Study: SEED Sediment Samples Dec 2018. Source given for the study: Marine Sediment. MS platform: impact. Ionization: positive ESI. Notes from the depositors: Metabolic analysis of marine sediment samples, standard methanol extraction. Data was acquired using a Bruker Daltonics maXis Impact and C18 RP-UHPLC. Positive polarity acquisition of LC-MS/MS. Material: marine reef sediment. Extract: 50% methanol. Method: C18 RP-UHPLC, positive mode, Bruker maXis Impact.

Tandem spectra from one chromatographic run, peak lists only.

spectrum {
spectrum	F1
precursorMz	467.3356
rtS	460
M/Z	norm. int.
225.0428	4
467.3350	100
}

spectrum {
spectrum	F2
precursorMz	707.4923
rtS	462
M/Z	norm. int.
707.4922	100
}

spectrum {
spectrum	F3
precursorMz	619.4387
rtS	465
M/Z	norm. int.
125.9926	2
269.9374	1
289.9440	2
331.9553	3
333.9510	2
351.9608	2
353.9540	2
393.9716	7
413.9774	5
415.9707	4
455.9873	5
457.9870	2
475.9945	6
477.9895	12
540.0051	32
541.0096	2
558.0177	11
619.4390	100
}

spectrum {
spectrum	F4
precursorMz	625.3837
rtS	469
M/Z	norm. int.
477.9906	5
540.0074	13
558.0187	4
622.0288	100
623.0309	26
625.3843	4
}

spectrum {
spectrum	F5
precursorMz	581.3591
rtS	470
M/Z	norm. int.
200.9527	1
307.2687	2
574.7567	1
581.3579	100
}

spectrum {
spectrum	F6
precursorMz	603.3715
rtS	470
M/Z	norm. int.
200.9558	4
216.9240	6
226.9515	4
603.3696	100
}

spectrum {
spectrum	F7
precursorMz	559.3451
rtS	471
M/Z	norm. int.
216.9245	1
226.9495	2
307.2638	2
557.3423	1
559.3450	100
}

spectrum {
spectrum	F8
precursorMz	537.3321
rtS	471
M/Z	norm. int.
80.9480	1
89.0606	1
95.0858	1
128.9509	1
133.0875	1
200.9530	3
307.2622	1
534.3862	1
537.3314	100
}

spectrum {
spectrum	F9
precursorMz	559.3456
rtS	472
M/Z	norm. int.
128.9554	2
158.9623	2
226.9517	2
353.2651	1
559.3458	100
}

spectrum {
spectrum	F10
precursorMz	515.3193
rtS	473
M/Z	norm. int.
128.9533	2
256.2632	1
307.2644	1
315.1748	1
512.5071	1
515.3188	100
}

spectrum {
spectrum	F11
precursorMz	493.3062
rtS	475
M/Z	norm. int.
493.3042	100
}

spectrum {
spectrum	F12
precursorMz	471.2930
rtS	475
M/Z	norm. int.
80.9474	11
200.9508	37
471.2913	100
}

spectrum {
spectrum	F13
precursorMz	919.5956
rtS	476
M/Z	norm. int.
158.9648	1
200.9538	1
226.9494	1
304.2615	1
305.2690	1
789.9764	1
917.5761	1
919.5952	100
}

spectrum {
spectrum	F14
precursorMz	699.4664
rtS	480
M/Z	norm. int.
226.9522	1
699.4668	100
}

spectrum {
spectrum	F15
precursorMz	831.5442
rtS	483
M/Z	norm. int.
90.9775	1
158.9650	2
216.9236	1
226.9519	2
352.8993	1
553.2379	1
831.5442	100
}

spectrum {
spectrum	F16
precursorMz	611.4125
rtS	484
M/Z	norm. int.
200.9517	13
216.9228	2
226.9518	3
336.9301	2
611.4133	100
}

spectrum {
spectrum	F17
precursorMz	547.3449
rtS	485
M/Z	norm. int.
128.9531	2
200.9484	3
216.9224	7
283.2615	4
545.4011	2
547.3456	100
}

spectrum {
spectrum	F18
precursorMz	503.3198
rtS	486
M/Z	norm. int.
128.9530	1
200.9510	1
283.2610	6
284.2695	2
501.3838	3
503.3190	100
}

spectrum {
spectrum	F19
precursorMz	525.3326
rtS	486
M/Z	norm. int.
283.2639	6
523.3618	25
525.3315	100
}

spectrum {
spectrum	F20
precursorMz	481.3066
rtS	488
M/Z	norm. int.
80.9491	3
90.9770	3
216.9173	3
283.2615	6
479.2272	3
479.3401	4
481.3058	100
}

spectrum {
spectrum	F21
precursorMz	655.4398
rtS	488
M/Z	norm. int.
158.9682	3
200.9538	8
384.8566	3
626.3896	5
655.4398	100
}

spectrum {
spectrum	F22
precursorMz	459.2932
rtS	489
M/Z	norm. int.
228.2054	26
459.2935	100
}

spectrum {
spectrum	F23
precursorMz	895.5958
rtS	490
M/Z	norm. int.
158.9637	1
200.9534	1
216.9270	1
226.9528	4
352.9138	2
420.8937	2
488.8938	1
556.8753	1
895.5966	100
}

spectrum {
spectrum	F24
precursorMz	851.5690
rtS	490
M/Z	norm. int.
226.9525	1
378.9179	1
851.5695	100
}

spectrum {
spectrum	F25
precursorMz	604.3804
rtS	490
M/Z	norm. int.
90.9774	7
200.9527	18
216.9234	6
604.3800	100
}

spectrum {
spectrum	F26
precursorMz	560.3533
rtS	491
M/Z	norm. int.
226.9525	2
309.2783	2
560.3535	100
}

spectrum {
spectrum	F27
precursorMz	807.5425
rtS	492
M/Z	norm. int.
200.9510	1
226.9531	1
659.2917	1
807.5438	100
}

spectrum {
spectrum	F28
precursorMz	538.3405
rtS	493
M/Z	norm. int.
90.9764	1
128.9533	1
158.9638	1
200.9535	6
226.9525	1
309.2758	2
310.2863	1
538.3402	100
}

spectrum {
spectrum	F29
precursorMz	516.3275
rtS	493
M/Z	norm. int.
128.9550	1
309.2808	2
310.2814	2
516.3259	100
}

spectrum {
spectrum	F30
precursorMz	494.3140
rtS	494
M/Z	norm. int.
128.9548	2
309.2805	3
494.3145	100
}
